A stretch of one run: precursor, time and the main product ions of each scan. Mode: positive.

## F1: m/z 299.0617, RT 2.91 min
mz = np.array([91.0580, 268.9961, 283.0308, 285.0278, 299.0614])
intensity = np.array([6, 10, 22, 33, 100])

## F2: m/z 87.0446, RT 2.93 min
mz = np.array([53.0029, 55.0549, 56.9655, 59.0498, 69.0705, 70.0658, 84.0153, 87.0445])
intensity = np.array([6, 6, 27, 12, 100, 5, 4, 79])

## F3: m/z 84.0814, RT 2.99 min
mz = np.array([55.0550, 56.0502, 57.0536, 84.0813])
intensity = np.array([11, 9, 1, 100])

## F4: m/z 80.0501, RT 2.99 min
mz = np.array([53.0029, 53.9980, 55.7122, 60.2104, 80.0500])
intensity = np.array([69, 11, 5, 5, 100])

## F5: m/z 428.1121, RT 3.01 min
mz = np.array([76.0221, 121.0286, 136.0613, 144.0100, 147.1951, 178.0322, 179.0478, 196.0423, 224.0400, 281.0587])
intensity = np.array([6, 100, 4, 4, 4, 4, 5, 18, 5, 19])

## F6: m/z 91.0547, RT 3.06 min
mz = np.array([57.9353, 59.9308, 65.0392, 72.9376, 73.0472, 84.9320, 88.0046, 89.0025, 91.0544])
intensity = np.array([11, 4, 19, 9, 6, 4, 26, 24, 100])

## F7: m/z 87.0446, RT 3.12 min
mz = np.array([53.0028, 55.0549, 56.9655, 59.0498, 69.0705, 70.0657, 84.0152, 87.0445])
intensity = np.array([6, 8, 26, 16, 100, 5, 3, 74])

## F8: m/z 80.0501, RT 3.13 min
mz = np.array([53.0029, 53.9980, 56.9885, 71.0321, 80.0501])
intensity = np.array([62, 12, 5, 4, 100])

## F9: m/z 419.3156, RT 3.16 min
mz = np.array([56.9832, 57.0706, 71.0862, 85.1017, 149.0233, 211.1087, 227.7630, 350.1186])
intensity = np.array([4, 57, 100, 55, 86, 4, 4, 5])

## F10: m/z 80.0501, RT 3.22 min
mz = np.array([53.0029, 53.9982, 63.0721, 80.0500])
intensity = np.array([73, 18, 5, 100])

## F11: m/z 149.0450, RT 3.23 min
mz = np.array([65.0390, 73.0475, 75.0268, 78.9339, 91.0579, 93.0374, 121.0289, 121.0379, 149.0449])
intensity = np.array([15, 43, 28, 10, 100, 53, 44, 10, 46])

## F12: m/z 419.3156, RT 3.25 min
mz = np.array([57.0706, 71.0862, 85.1017, 142.1834, 149.0234, 226.1183, 334.9319, 337.3398])
intensity = np.array([44, 100, 60, 3, 92, 5, 4, 4])

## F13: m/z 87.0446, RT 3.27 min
mz = np.array([53.0030, 55.0549, 56.9655, 59.0499, 67.0549, 69.0705, 84.0157, 87.0446])
intensity = np.array([6, 5, 24, 13, 4, 100, 4, 71])

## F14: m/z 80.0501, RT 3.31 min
mz = np.array([53.0029, 53.9983, 72.3954, 80.0501])
intensity = np.array([65, 13, 4, 100])

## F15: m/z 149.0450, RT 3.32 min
mz = np.array([65.0392, 73.0474, 75.0268, 91.0579, 93.0374, 121.0286, 139.8691, 149.0443])
intensity = np.array([14, 35, 24, 100, 39, 28, 8, 42])

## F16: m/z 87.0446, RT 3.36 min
mz = np.array([53.0029, 55.0548, 56.9655, 59.0499, 69.0705, 70.0657, 75.0101, 84.0154, 87.0446])
intensity = np.array([6, 8, 22, 12, 100, 3, 4, 5, 76])

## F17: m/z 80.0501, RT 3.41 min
mz = np.array([53.0029, 53.9981, 80.0500])
intensity = np.array([68, 10, 100])

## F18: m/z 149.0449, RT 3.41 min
mz = np.array([53.8985, 73.0474, 74.9376, 75.0267, 91.0579, 93.0371, 121.0287, 121.0387, 149.0446])
intensity = np.array([7, 35, 7, 22, 100, 52, 44, 13, 48])

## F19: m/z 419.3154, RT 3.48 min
mz = np.array([57.0706, 71.0861, 85.1017, 130.8928, 149.0235])
intensity = np.array([57, 100, 47, 4, 83])

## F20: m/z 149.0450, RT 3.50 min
mz = np.array([65.0390, 71.0232, 73.0477, 75.0267, 91.0579, 93.0375, 121.0290, 121.0378, 136.0458, 149.0445])
intensity = np.array([8, 8, 36, 23, 100, 45, 43, 10, 9, 41])

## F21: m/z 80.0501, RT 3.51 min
mz = np.array([53.0029, 53.9982, 54.6874, 75.7305, 80.0501])
intensity = np.array([60, 12, 5, 5, 100])

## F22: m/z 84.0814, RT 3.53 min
mz = np.array([53.0030, 55.0548, 56.0474, 56.0501, 80.9646, 84.0813])
intensity = np.array([4, 9, 2, 10, 2, 100])

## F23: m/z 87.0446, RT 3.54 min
mz = np.array([53.0029, 55.0549, 56.9654, 59.0499, 69.0705, 84.0156, 87.0446])
intensity = np.array([5, 7, 26, 12, 100, 5, 75])

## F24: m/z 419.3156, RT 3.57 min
mz = np.array([57.0706, 71.0862, 85.1016, 87.8878, 102.8510, 125.1329, 149.0236, 167.0566, 195.8795, 416.4018])
intensity = np.array([53, 100, 52, 4, 3, 4, 88, 4, 4, 4])

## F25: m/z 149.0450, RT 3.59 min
mz = np.array([65.0394, 73.0475, 73.9371, 75.0266, 91.0578, 93.0377, 121.0284, 121.0388, 131.9378, 149.0444])
intensity = np.array([13, 57, 9, 33, 100, 51, 43, 13, 10, 61])

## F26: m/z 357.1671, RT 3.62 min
mz = np.array([53.0280, 57.0705, 74.0970, 91.0576, 101.0580, 180.0509, 208.0466, 259.0168, 284.0778, 354.2693])
intensity = np.array([6, 13, 100, 13, 5, 13, 29, 6, 59, 6])

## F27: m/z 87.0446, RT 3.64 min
mz = np.array([53.0029, 55.0549, 56.9655, 59.0499, 69.0705, 70.0656, 84.0155, 87.0446])
intensity = np.array([7, 9, 24, 12, 100, 3, 5, 73])

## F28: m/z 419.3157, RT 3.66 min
mz = np.array([57.0706, 71.0862, 85.1017, 149.0234, 163.0604])
intensity = np.array([48, 100, 47, 88, 3])

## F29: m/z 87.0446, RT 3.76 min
mz = np.array([53.0029, 55.0551, 56.9655, 59.0498, 67.0548, 69.0705, 75.0103, 87.0446])
intensity = np.array([8, 9, 27, 14, 3, 100, 3, 71])

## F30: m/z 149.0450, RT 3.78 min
mz = np.array([73.0474, 75.0118, 75.0266, 91.0580, 93.0373, 112.1334, 121.0286, 149.0449])
intensity = np.array([56, 9, 29, 100, 68, 9, 42, 52])

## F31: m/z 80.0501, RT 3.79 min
mz = np.array([53.0029, 53.9982, 80.0500])
intensity = np.array([86, 13, 100])

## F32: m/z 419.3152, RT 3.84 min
mz = np.array([57.0706, 71.0861, 84.9708, 85.1017, 104.1137, 149.0234, 235.1615])
intensity = np.array([54, 100, 4, 59, 4, 87, 5])

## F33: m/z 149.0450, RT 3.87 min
mz = np.array([65.0392, 73.0473, 75.0266, 91.0579, 93.0373, 121.0284, 149.0445])
intensity = np.array([20, 51, 30, 100, 53, 46, 53])

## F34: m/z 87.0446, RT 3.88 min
mz = np.array([53.0029, 55.0551, 56.9655, 59.0498, 67.0549, 69.0705, 70.0658, 84.0155, 87.0446])
intensity = np.array([6, 9, 32, 15, 4, 100, 4, 4, 79])

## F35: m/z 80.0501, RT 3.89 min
mz = np.array([53.0029, 53.9981, 80.0501])
intensity = np.array([67, 10, 100])

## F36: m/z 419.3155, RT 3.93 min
mz = np.array([54.0154, 55.9107, 57.0706, 71.0861, 85.1016, 149.0234, 158.8522, 227.2821, 364.8735, 392.8933])
intensity = np.array([3, 4, 51, 100, 38, 94, 4, 4, 4, 4])

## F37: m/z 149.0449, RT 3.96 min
mz = np.array([65.0391, 73.0475, 75.0267, 91.0580, 93.0373, 121.0285, 121.0390, 149.0446])
intensity = np.array([16, 47, 29, 100, 47, 38, 11, 55])

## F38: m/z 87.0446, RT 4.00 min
mz = np.array([53.0028, 55.0549, 56.9655, 59.0498, 69.0705, 70.0658, 84.0155, 87.0445])
intensity = np.array([6, 8, 33, 15, 100, 3, 6, 78])

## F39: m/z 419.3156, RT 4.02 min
mz = np.array([57.0706, 71.0862, 85.1017, 85.9231, 149.0234])
intensity = np.array([53, 100, 50, 3, 93])

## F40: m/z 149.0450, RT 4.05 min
mz = np.array([65.0391, 73.0474, 75.0267, 84.9952, 91.0579, 93.0372, 114.9322, 121.0285, 121.0381, 149.0449])
intensity = np.array([9, 43, 28, 6, 100, 59, 6, 27, 6, 49])

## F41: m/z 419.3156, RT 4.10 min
mz = np.array([57.0706, 71.0862, 85.1016, 135.1492, 149.0236, 185.8300, 186.9141])
intensity = np.array([56, 100, 53, 4, 93, 4, 4])

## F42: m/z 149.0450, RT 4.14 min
mz = np.array([65.0392, 73.0474, 75.0268, 85.0770, 91.0579, 93.0373, 121.0283, 149.0448])
intensity = np.array([21, 45, 26, 8, 100, 60, 32, 49])

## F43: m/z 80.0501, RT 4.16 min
mz = np.array([53.0029, 53.9982, 56.7487, 80.0500])
intensity = np.array([67, 10, 4, 100])

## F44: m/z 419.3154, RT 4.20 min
mz = np.array([57.0706, 71.0861, 85.1017, 149.0235, 270.8532])
intensity = np.array([56, 100, 47, 92, 4])

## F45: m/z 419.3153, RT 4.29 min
mz = np.array([57.0706, 71.0861, 85.1017, 149.0235, 281.9003, 410.0936])
intensity = np.array([49, 100, 59, 90, 4, 4])

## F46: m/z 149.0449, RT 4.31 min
mz = np.array([65.0391, 73.0473, 75.0268, 91.0578, 93.0375, 121.0286, 121.0389, 149.0449])
intensity = np.array([30, 49, 29, 100, 52, 75, 17, 56])

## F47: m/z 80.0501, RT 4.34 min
mz = np.array([52.9342, 53.0029, 53.0390, 53.9981, 80.0501])
intensity = np.array([4, 74, 5, 13, 100])

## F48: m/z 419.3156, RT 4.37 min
mz = np.array([57.0706, 71.0861, 85.1016, 149.0233, 219.7733, 303.3262])
intensity = np.array([51, 100, 50, 88, 18, 6])

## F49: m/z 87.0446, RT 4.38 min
mz = np.array([53.0030, 55.0549, 56.9655, 59.0498, 69.0705, 84.0155, 87.0446])
intensity = np.array([5, 10, 32, 12, 100, 6, 71])

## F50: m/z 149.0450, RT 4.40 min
mz = np.array([65.0392, 73.0474, 75.0266, 91.0579, 93.0373, 99.8602, 121.0286, 121.0380, 128.9341, 149.0446])
intensity = np.array([20, 47, 35, 100, 65, 9, 56, 10, 9, 60])

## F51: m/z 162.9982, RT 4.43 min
mz = np.array([80.9456, 97.0079, 98.9560, 116.9664, 133.0074, 135.0227, 137.0391, 139.9822, 145.0079, 151.0185])
intensity = np.array([22, 26, 11, 54, 11, 7, 10, 100, 23, 34])

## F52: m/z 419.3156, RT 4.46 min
mz = np.array([57.0706, 71.0861, 85.1017, 104.0572, 149.0234, 183.0578, 219.7680, 219.7943, 303.3331])
intensity = np.array([56, 100, 52, 4, 91, 3, 12, 8, 5])

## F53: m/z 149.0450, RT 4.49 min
mz = np.array([65.0392, 73.0474, 75.0266, 91.0580, 93.0377, 121.0286, 121.0380, 133.0139, 139.9772, 149.0444])
intensity = np.array([14, 34, 19, 100, 42, 52, 12, 10, 8, 61])

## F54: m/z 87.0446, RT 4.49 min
mz = np.array([53.0029, 55.0549, 56.9655, 59.0499, 69.0705, 84.0155, 87.0445])
intensity = np.array([5, 8, 30, 13, 100, 7, 76])

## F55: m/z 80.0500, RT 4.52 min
mz = np.array([53.0029, 53.9980, 63.3279, 71.7012, 80.0500])
intensity = np.array([67, 12, 4, 4, 100])

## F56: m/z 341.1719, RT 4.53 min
mz = np.array([57.0705, 74.0970, 91.0577, 180.0516, 208.0465, 268.0827])
intensity = np.array([13, 100, 7, 6, 10, 49])

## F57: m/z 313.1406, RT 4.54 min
mz = np.array([57.4601, 63.5829, 64.3024, 72.8224, 90.5234, 90.7430, 180.0520, 208.0464, 225.6170, 268.0828])
intensity = np.array([3, 4, 3, 4, 4, 5, 20, 20, 8, 100])

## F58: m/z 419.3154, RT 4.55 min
mz = np.array([57.0706, 71.0862, 85.1018, 149.0234, 192.0764, 202.0865, 223.0217, 238.0809, 303.3271, 315.1038])
intensity = np.array([55, 100, 43, 85, 9, 5, 10, 7, 4, 4])

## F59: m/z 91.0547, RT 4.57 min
mz = np.array([57.9354, 59.9308, 65.0391, 72.9376, 88.0047, 89.0026, 91.0544])
intensity = np.array([15, 4, 24, 6, 29, 21, 100])

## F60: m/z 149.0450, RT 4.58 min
mz = np.array([55.0227, 65.0392, 73.0472, 75.0265, 91.0579, 91.1141, 93.0372, 121.0285, 121.0389, 149.0444])
intensity = np.array([8, 16, 38, 32, 100, 8, 50, 42, 15, 55])

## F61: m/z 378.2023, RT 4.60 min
mz = np.array([57.0705, 74.0970, 83.0914, 115.9028, 137.9397, 188.0707])
intensity = np.array([10, 100, 4, 5, 5, 10])

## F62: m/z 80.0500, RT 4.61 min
mz = np.array([53.0029, 53.9980, 66.8461, 80.0501])
intensity = np.array([90, 10, 5, 100])

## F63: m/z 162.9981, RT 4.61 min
mz = np.array([57.0706, 80.9454, 97.0081, 116.9665, 125.0025, 133.0076, 135.0228, 139.9822, 145.0078, 151.0183])
intensity = np.array([6, 33, 26, 48, 7, 9, 9, 100, 20, 37])

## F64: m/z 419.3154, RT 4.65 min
mz = np.array([57.0706, 71.0862, 85.1016, 149.0233, 180.0585, 192.0766, 223.8537, 304.3780, 389.1309])
intensity = np.array([49, 100, 46, 87, 3, 8, 10, 4, 3])

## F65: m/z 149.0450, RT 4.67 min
mz = np.array([65.0392, 73.0472, 75.0267, 91.0579, 93.0374, 121.0285, 149.0444])
intensity = np.array([14, 47, 26, 100, 42, 46, 50])

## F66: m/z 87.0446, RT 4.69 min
mz = np.array([53.0029, 55.0549, 56.9655, 59.0499, 67.0549, 69.0705, 70.0660, 75.0103, 84.0156, 87.0446])
intensity = np.array([7, 10, 34, 16, 4, 100, 4, 5, 5, 79])

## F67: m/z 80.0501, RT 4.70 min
mz = np.array([53.0029, 53.9981, 63.4009, 68.2932, 80.0500])
intensity = np.array([70, 11, 4, 4, 100])

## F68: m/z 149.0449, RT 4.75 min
mz = np.array([63.0523, 65.0392, 73.0473, 75.0266, 91.0578, 93.0375, 121.0284, 121.0384, 149.0445])
intensity = np.array([9, 15, 43, 34, 100, 54, 43, 12, 51])

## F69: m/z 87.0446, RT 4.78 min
mz = np.array([53.0027, 55.0548, 56.9655, 59.0499, 69.0705, 84.0152, 87.0446])
intensity = np.array([4, 9, 35, 14, 100, 8, 81])

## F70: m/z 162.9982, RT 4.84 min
mz = np.array([80.9456, 97.0080, 98.9562, 116.9664, 133.0080, 135.0231, 137.0393, 139.9821, 145.0078, 151.0180])
intensity = np.array([32, 28, 7, 48, 10, 6, 8, 100, 14, 27])

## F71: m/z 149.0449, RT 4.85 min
mz = np.array([52.9788, 65.0389, 73.0475, 75.0269, 91.0578, 93.0373, 121.0286, 121.0378, 149.0444])
intensity = np.array([8, 13, 44, 24, 100, 47, 44, 8, 49])

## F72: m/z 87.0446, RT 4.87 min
mz = np.array([53.0030, 55.0550, 56.9655, 59.0498, 67.0547, 69.0705, 84.0153, 87.0446])
intensity = np.array([7, 9, 31, 13, 4, 100, 5, 79])

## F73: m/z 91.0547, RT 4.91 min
mz = np.array([57.9356, 59.9308, 65.0392, 72.9376, 73.0475, 86.1217, 88.0047, 89.0024, 91.0545])
intensity = np.array([9, 5, 20, 7, 4, 4, 40, 30, 100])

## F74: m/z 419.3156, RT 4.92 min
mz = np.array([57.0706, 71.0862, 85.1018, 149.0235, 177.9339, 381.6989, 416.0831, 417.1795])
intensity = np.array([49, 100, 41, 78, 4, 3, 3, 4])

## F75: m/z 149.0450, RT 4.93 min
mz = np.array([65.0392, 73.0474, 75.0267, 78.1012, 91.0580, 93.0375, 121.0290, 121.0378, 149.0444])
intensity = np.array([13, 50, 28, 8, 100, 42, 48, 14, 59])

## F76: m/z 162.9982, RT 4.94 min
mz = np.array([80.9456, 97.0082, 98.9561, 116.9664, 133.0077, 135.0231, 137.0394, 139.9822, 145.0077, 151.0181])
intensity = np.array([21, 23, 7, 54, 7, 8, 7, 100, 18, 34])

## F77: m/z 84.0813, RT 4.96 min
mz = np.array([53.0030, 53.9576, 55.0552, 56.0502, 84.0813])
intensity = np.array([7, 3, 13, 13, 100])

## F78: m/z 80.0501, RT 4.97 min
mz = np.array([51.5153, 53.0029, 53.9982, 59.6519, 60.2445, 65.4723, 80.0500])
intensity = np.array([3, 66, 12, 4, 4, 3, 100])

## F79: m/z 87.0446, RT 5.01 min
mz = np.array([53.0029, 55.0549, 56.9655, 59.0498, 69.0705, 84.0157, 87.0446])
intensity = np.array([8, 10, 37, 17, 100, 6, 82])

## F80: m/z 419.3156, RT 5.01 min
mz = np.array([57.0706, 71.0862, 85.1017, 88.8950, 139.8837, 149.0233, 243.7755, 247.1308, 302.0832])
intensity = np.array([52, 100, 50, 3, 3, 94, 4, 4, 4])

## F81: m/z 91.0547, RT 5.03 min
mz = np.array([57.9354, 59.9307, 65.0393, 72.9373, 88.0049, 89.0023, 91.0545])
intensity = np.array([17, 5, 24, 3, 44, 22, 100])

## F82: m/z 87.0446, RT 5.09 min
mz = np.array([53.0029, 55.0549, 56.9655, 59.0499, 67.0547, 69.0705, 70.0655, 75.0103, 84.0155, 87.0445])
intensity = np.array([6, 8, 36, 15, 4, 100, 3, 4, 8, 76])

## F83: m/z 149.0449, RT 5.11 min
mz = np.array([65.0392, 73.0475, 75.0266, 91.0580, 93.0374, 107.9593, 121.0284, 121.0381, 141.0937, 149.0451])
intensity = np.array([12, 39, 36, 100, 55, 7, 40, 8, 9, 29])

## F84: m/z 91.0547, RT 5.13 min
mz = np.array([57.9355, 59.9309, 65.0392, 72.9376, 73.0472, 88.0047, 89.0024, 91.0544])
intensity = np.array([14, 5, 25, 4, 6, 34, 21, 100])

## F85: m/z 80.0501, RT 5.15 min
mz = np.array([53.0029, 53.9982, 80.0500])
intensity = np.array([68, 11, 100])

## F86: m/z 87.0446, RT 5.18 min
mz = np.array([53.0029, 55.0548, 56.9655, 59.0498, 69.0705, 75.0101, 84.0157, 87.0446])
intensity = np.array([6, 9, 32, 13, 100, 3, 4, 70])

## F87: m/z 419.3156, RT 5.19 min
mz = np.array([57.0706, 71.0861, 85.1017, 100.0345, 100.9508, 149.0233])
intensity = np.array([59, 100, 51, 4, 4, 96])

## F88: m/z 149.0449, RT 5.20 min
mz = np.array([65.0395, 73.0475, 75.0269, 91.0579, 93.0372, 112.0583, 121.0285, 121.0382, 149.0449])
intensity = np.array([10, 46, 19, 100, 50, 9, 41, 14, 44])

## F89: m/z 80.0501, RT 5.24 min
mz = np.array([53.0029, 53.9981, 57.3587, 58.4155, 73.4881, 77.6946, 80.0500])
intensity = np.array([67, 11, 4, 3, 3, 3, 100])

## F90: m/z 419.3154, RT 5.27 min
mz = np.array([57.0706, 71.0862, 84.0513, 85.1017, 100.0527, 128.9275, 149.0235, 153.8917, 158.1976, 303.3207])
intensity = np.array([50, 100, 4, 46, 4, 4, 85, 4, 4, 4])

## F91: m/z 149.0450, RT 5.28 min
mz = np.array([65.0391, 73.0472, 75.0269, 82.9484, 91.0578, 93.0372, 121.0284, 121.0388, 149.0447])
intensity = np.array([15, 39, 22, 10, 100, 52, 51, 16, 53])

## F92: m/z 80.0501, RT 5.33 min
mz = np.array([53.0029, 53.9981, 58.4805, 80.0500])
intensity = np.array([61, 11, 4, 100])

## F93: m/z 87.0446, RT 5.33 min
mz = np.array([53.0029, 55.0549, 56.9655, 59.0498, 69.0705, 84.0153, 87.0446])
intensity = np.array([8, 10, 39, 12, 100, 6, 75])

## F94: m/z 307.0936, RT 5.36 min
mz = np.array([95.0326, 134.0463, 163.0257, 165.8493, 180.0517, 181.0351, 208.0462, 227.7644, 280.9206, 307.0938])
intensity = np.array([4, 5, 6, 5, 99, 18, 100, 5, 5, 81])

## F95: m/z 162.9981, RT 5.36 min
mz = np.array([80.9456, 97.0081, 98.9560, 116.9664, 121.0646, 133.0079, 135.0231, 139.9822, 145.0077, 151.0183])
intensity = np.array([32, 19, 7, 47, 8, 6, 8, 100, 14, 27])

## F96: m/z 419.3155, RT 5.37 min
mz = np.array([57.0706, 71.0862, 85.1018, 149.0234, 167.0327, 219.7740, 303.3285])
intensity = np.array([51, 99, 51, 100, 4, 23, 6])

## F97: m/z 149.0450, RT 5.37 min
mz = np.array([65.0392, 73.0473, 75.0268, 91.0578, 93.0376, 121.0286, 121.0651, 133.0144, 149.0446])
intensity = np.array([20, 50, 24, 100, 45, 66, 10, 9, 60])

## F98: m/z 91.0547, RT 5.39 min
mz = np.array([57.9354, 59.9309, 65.0392, 72.9375, 73.0470, 79.0881, 88.0049, 89.0024, 91.0545])
intensity = np.array([13, 5, 22, 8, 5, 3, 39, 25, 100])

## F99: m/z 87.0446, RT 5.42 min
mz = np.array([53.0028, 55.0549, 56.9655, 59.0499, 69.0705, 75.0102, 84.0155, 87.0446])
intensity = np.array([6, 8, 38, 18, 100, 4, 8, 77])

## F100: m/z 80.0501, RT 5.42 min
mz = np.array([53.0029, 53.9981, 71.1009, 80.0500])
intensity = np.array([66, 14, 4, 100])

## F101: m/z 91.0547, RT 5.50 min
mz = np.array([57.9356, 59.9311, 65.0393, 75.9359, 76.9813, 88.0048, 89.0023, 91.0545])
intensity = np.array([15, 7, 22, 4, 4, 42, 37, 100])

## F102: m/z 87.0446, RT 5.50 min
mz = np.array([53.0029, 55.0549, 56.9655, 57.0341, 59.0499, 67.0546, 69.0705, 84.0155, 87.0445])
intensity = np.array([8, 10, 40, 3, 16, 4, 100, 8, 79])

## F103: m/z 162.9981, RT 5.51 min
mz = np.array([80.9456, 97.0083, 116.9665, 123.0806, 133.0074, 135.0231, 137.0387, 139.9823, 145.0079, 151.0183])
intensity = np.array([23, 19, 52, 4, 6, 4, 4, 100, 10, 26])

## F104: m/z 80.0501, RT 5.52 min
mz = np.array([51.0529, 53.0029, 53.9980, 67.8890, 80.0500])
intensity = np.array([4, 62, 15, 4, 100])

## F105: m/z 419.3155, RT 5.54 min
mz = np.array([57.0706, 71.0862, 85.1017, 149.0233])
intensity = np.array([56, 100, 50, 81])

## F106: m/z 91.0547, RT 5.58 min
mz = np.array([57.9356, 59.9311, 65.0392, 88.0047, 89.0025, 91.0545])
intensity = np.array([15, 7, 24, 41, 33, 100])

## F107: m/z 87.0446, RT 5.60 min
mz = np.array([53.0028, 55.0549, 56.9655, 59.0499, 69.0705, 84.0155, 87.0446])
intensity = np.array([8, 7, 45, 15, 100, 7, 77])

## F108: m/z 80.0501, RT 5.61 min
mz = np.array([53.0029, 53.9981, 64.1305, 76.6083, 80.0501])
intensity = np.array([68, 11, 4, 4, 100])

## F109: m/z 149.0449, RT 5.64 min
mz = np.array([65.0392, 73.0472, 75.0268, 91.0578, 93.0373, 93.0705, 107.0859, 121.0285, 121.0385, 149.0448])
intensity = np.array([20, 37, 26, 100, 40, 15, 15, 31, 9, 51])

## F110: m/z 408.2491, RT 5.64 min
mz = np.array([57.0706, 74.0970, 257.1283, 285.1235, 303.1339])
intensity = np.array([10, 100, 44, 15, 33])

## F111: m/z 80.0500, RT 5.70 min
mz = np.array([53.0029, 53.9981, 68.9474, 78.0089, 80.0500])
intensity = np.array([67, 13, 3, 4, 100])

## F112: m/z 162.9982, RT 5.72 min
mz = np.array([80.9457, 97.0078, 98.9558, 116.9665, 121.0651, 133.0069, 135.0793, 139.9821, 145.0073, 151.0181])
intensity = np.array([22, 22, 8, 45, 7, 7, 4, 100, 14, 31])

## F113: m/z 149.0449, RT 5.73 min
mz = np.array([65.0391, 73.0473, 75.0267, 91.0578, 93.0373, 121.0288, 121.0388, 121.0643, 133.0141, 149.0450])
intensity = np.array([16, 38, 23, 100, 57, 45, 10, 13, 10, 54])

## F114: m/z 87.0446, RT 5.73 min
mz = np.array([53.0029, 55.0549, 56.9655, 59.0498, 69.0705, 75.0105, 84.0155, 87.0446])
intensity = np.array([6, 11, 42, 14, 100, 3, 7, 82])

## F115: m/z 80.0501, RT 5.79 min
mz = np.array([52.0188, 53.0029, 53.9982, 80.0500])
intensity = np.array([4, 69, 13, 100])

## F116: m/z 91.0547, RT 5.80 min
mz = np.array([53.0028, 54.9566, 57.9355, 59.9308, 65.0394, 72.9382, 88.0048, 89.0025, 91.0545])
intensity = np.array([4, 4, 18, 11, 34, 6, 55, 40, 100])

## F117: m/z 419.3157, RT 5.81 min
mz = np.array([57.0706, 69.0840, 71.0862, 79.0683, 85.1017, 149.0234, 207.2012, 323.7821])
intensity = np.array([56, 4, 100, 3, 42, 82, 4, 3])

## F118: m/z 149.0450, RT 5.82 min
mz = np.array([65.0392, 73.0473, 75.0268, 91.0580, 93.0374, 121.0285, 121.0387, 149.0451])
intensity = np.array([18, 43, 26, 100, 49, 51, 19, 44])

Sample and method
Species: Synechococcus elongatus
Mass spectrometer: Q Exactive HF
Preparation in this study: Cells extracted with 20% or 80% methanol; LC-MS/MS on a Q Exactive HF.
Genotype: wild type
Strain: PCC 7942
Extract: 20% methanol
Data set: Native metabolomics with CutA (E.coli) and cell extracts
